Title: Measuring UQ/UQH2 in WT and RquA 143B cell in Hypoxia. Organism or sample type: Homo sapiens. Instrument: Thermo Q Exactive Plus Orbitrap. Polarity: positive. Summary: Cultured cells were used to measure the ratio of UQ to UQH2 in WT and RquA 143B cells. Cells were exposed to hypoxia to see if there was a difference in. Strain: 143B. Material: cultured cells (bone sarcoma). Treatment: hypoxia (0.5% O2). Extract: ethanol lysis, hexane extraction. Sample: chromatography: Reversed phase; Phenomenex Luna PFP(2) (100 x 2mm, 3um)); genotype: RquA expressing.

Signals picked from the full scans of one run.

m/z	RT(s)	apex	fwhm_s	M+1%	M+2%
603.533	359	3.6e4	2	-	-
638.644	359	4.0e4	3	-	-
844.661	359	3.8e4	2	-	-
901.722	359	3.5e4	7	56	-
892.689	360	3.6e4	41	-	-
825.673	360	3.5e4	3	-	-
790.621	360	1.6e5	29	-	-
844.686	360	3.8e4	3	-	-
685.553	360	7.5e4	6	-	-
686.555	361	4.0e4	6	-	-
896.721	361	3.8e4	12	-	-
897.741	361	3.9e4	2	-	-
757.556	361	3.8e4	36	-	-
704.577	362	3.7e4	9	-	-
803.680	363	4.5e4	7	-	-
638.651	363	3.5e4	3	-	-
664.697	363	3.4e4	4	-	-
862.684	363	3.8e4	3	-	-
851.701	364	3.6e4	15	-	-
877.714	364	3.5e4	9	-	-
862.646	365	3.4e4	1	-	-
825.688	365	4.3e4	8	-	-
800.654	366	5.8e4	1	40	-
865.696	366	3.5e4	6	-	-
799.662	367	6.1e4	15	-	-
816.650	368	7.7e4	19	-	-
824.666	368	5.9e4	7	-	-
640.635	369	5.1e4	2	-	-
736.564	369	4.2e4	2	-	-
862.637	369	4.1e4	5	-	-
896.875	371	3.5e4	5	-	-
736.556	372	4.5e4	8	-	-
924.795	372	3.6e4	8	-	-
716.538	373	4.4e4	3	-	-
917.752	375	6.6e4	5	-	-
687.566	375	6.4e4	6	48	15
800.642	375	5.2e4	1	56	-
800.626	375	4.9e4	3	59	-
846.668	375	4.1e4	6	72	-
916.753	375	8.8e4	4	-	-
903.739	375	4.0e4	8	-	-
824.665	376	5.3e4	2	42	-
799.634	376	3.5e4	1	-	-
700.518	377	4.5e4	14	-	-
800.623	377	5.5e4	2	-	-
608.569	378	5.7e4	21	43	-
602.623	378	5.5e4	12	-	-
889.695	378	4.1e4	40	-	-
824.644	379	5.8e4	5	-	-
624.610	379	4.6e4	60	-	-
804.575	379	4.1e4	8	-	-
862.638	379	3.7e4	18	-	-
603.532	379	4.1e4	4	-	-
800.623	381	5.2e4	2	-	-
865.690	381	3.6e4	10	-	-
736.550	381	4.7e4	2	-	-
757.556	382	3.4e4	13	-	-
824.643	383	5.4e4	1	-	-
800.624	384	5.2e4	2	-	-
800.645	385	5.6e4	1	-	-
896.877	385	4.3e4	30	-	-
640.633	385	6.7e4	16	49	-
799.656	385	4.2e4	6	-	-
643.662	385	3.4e4	20	-	-
824.670	386	4.7e4	1	49	-
842.606	386	3.5e4	7	-	-
606.618	386	3.9e4	3	-	-
879.622	387	4.1e4	3	-	-
640.632	387	5.0e4	1	-	-
848.661	387	4.8e4	2	-	-
602.617	388	4.6e4	3	-	-
824.644	388	4.5e4	3	-	-
816.650	388	6.1e4	24	-	-
799.634	389	3.7e4	3	-	-
640.632	389	6.6e4	3	-	-
603.531	389	4.0e4	11	-	-
896.724	389	3.5e4	6	-	-
602.623	390	5.4e4	62	-	-
791.545	390	5.2e4	9	-	-
874.798	390	4.5e4	6	-	-
736.559	390	4.4e4	2	-	-
776.654	390	5.4e4	1	-	-
776.631	390	5.5e4	5	-	-
824.666	390	5.1e4	11	-	-
800.624	391	4.9e4	5	-	-
879.745	391	4.4e4	6	-	-
799.657	391	3.5e4	2	-	-
869.697	392	5.9e4	7	-	-
895.714	392	4.3e4	10	-	-
848.772	393	5.1e4	4	-	-
822.773	393	3.5e4	2	69	-
853.723	393	1.1e5	7	54	-
800.623	393	4.9e4	3	43	-
641.652	393	3.5e4	1	-	-
870.693	394	6.4e4	56	-	-
896.715	394	4.1e4	7	-	-
828.710	394	6.8e4	7	38	-
844.694	394	4.9e4	7	-	-
827.710	394	1.0e5	5	-	-
736.554	395	4.8e4	173	-	-
843.695	395	5.5e4	7	-	-
709.518	395	3.8e4	90	-	-
791.522	396	4.7e4	2	-	-
708.523	396	6.8e4	98	-	-
822.773	396	3.4e4	2	-	-
800.645	397	5.0e4	3	-	-
848.657	397	4.6e4	3	-	-
879.609	397	4.1e4	3	76	-
864.675	397	5.3e4	14	52	-
640.643	399	8.0e4	90	-	-
776.652	399	5.5e4	2	-	-
880.633	399	3.5e4	12	-	-
848.677	400	5.6e4	6	-	-
847.679	400	3.8e4	28	-	-
800.622	400	5.4e4	2	-	-
849.689	400	4.9e4	12	-	-
846.676	401	5.5e4	27	-	-
824.644	401	4.3e4	2	-	-
668.620	401	7.0e4	32	-	-
736.560	401	4.5e4	2	-	-
776.631	402	5.4e4	5	-	-
664.617	402	4.4e4	27	-	-
791.523	402	5.9e4	3	-	-
666.637	402	7.2e4	30	-	-
799.656	402	3.8e4	1	-	-
638.607	403	1.3e5	32	-	-
639.613	404	5.8e4	29	-	-
776.654	404	5.3e4	2	-	-
800.623	405	5.5e4	3	-	-
879.624	405	5.3e4	15	-	-
776.631	405	5.0e4	1	-	-
799.635	405	3.6e4	2	-	-
641.648	405	3.6e4	88	-	-
667.641	406	3.6e4	32	-	-
776.654	406	5.4e4	1	-	-
800.644	406	5.3e4	2	-	-
824.645	406	4.3e4	7	-	-
696.651	406	4.0e4	25	-	-
791.522	406	5.6e4	2	-	-
799.635	408	3.9e4	3	-	-
800.624	408	5.2e4	2	-	-
776.652	409	5.1e4	2	-	-
799.657	409	3.4e4	1	-	-
824.671	410	4.5e4	3	-	-
816.648	411	5.7e4	8	-	-
799.634	413	3.4e4	2	-	-
776.653	414	6.0e4	3	-	-
800.644	415	4.9e4	4	-	-
638.620	416	4.1e4	8	-	-
848.675	416	3.5e4	20	-	-
800.624	417	5.1e4	3	-	-
816.652	419	5.4e4	2	45	-
870.862	419	3.4e4	93	-	-
629.641	419	7.7e4	68	-	-
923.745	419	4.5e4	8	-	-
864.665	419	3.9e4	1	-	-
824.671	419	4.3e4	1	-	-
902.826	419	3.9e4	8	53	-
907.773	419	7.7e4	6	71	22
800.645	420	5.2e4	1	-	-
891.703	420	3.5e4	30	-	-
799.657	421	3.8e4	11	-	-
883.760	421	4.7e4	6	-	-
876.807	422	1.1e5	6	-	-
898.733	422	6.8e4	7	67	-
824.671	422	5.0e4	4	-	-
864.672	422	4.5e4	18	-	-
897.729	422	1.1e5	6	-	-
877.821	422	5.7e4	7	-	-
799.659	423	3.6e4	1	-	-
776.652	423	6.4e4	7	-	-
824.643	424	4.3e4	10	-	-
871.711	425	1.2e5	10	61	-
800.622	425	5.3e4	1	-	-
850.802	426	8.3e4	7	-	-
776.630	426	5.8e4	2	-	-
800.642	426	5.3e4	1	-	-
824.670	426	4.6e4	3	-	-
851.803	427	5.0e4	7	-	-
800.623	427	4.9e4	2	-	-
638.618	428	3.9e4	9	-	-
873.714	428	3.9e4	10	-	-
799.658	428	3.8e4	3	-	-
849.694	428	3.6e4	17	-	-
799.657	431	3.9e4	2	-	-
776.631	432	5.8e4	3	-	-
800.646	433	5.5e4	5	-	-
824.667	433	4.4e4	1	51	-
799.658	433	3.7e4	2	-	-
845.695	433	4.5e4	18	-	-
616.631	433	1.0e5	1	-	-
829.726	433	4.7e4	7	49	22
776.653	435	6.0e4	3	-	-
799.635	436	3.7e4	4	-	-
800.627	436	5.6e4	1	-	-
776.654	438	6.6e4	3	-	-
638.620	439	3.6e4	5	-	-
849.699	439	3.4e4	2	-	-
799.658	440	4.4e4	3	-	-
617.646	440	3.8e4	1	-	-
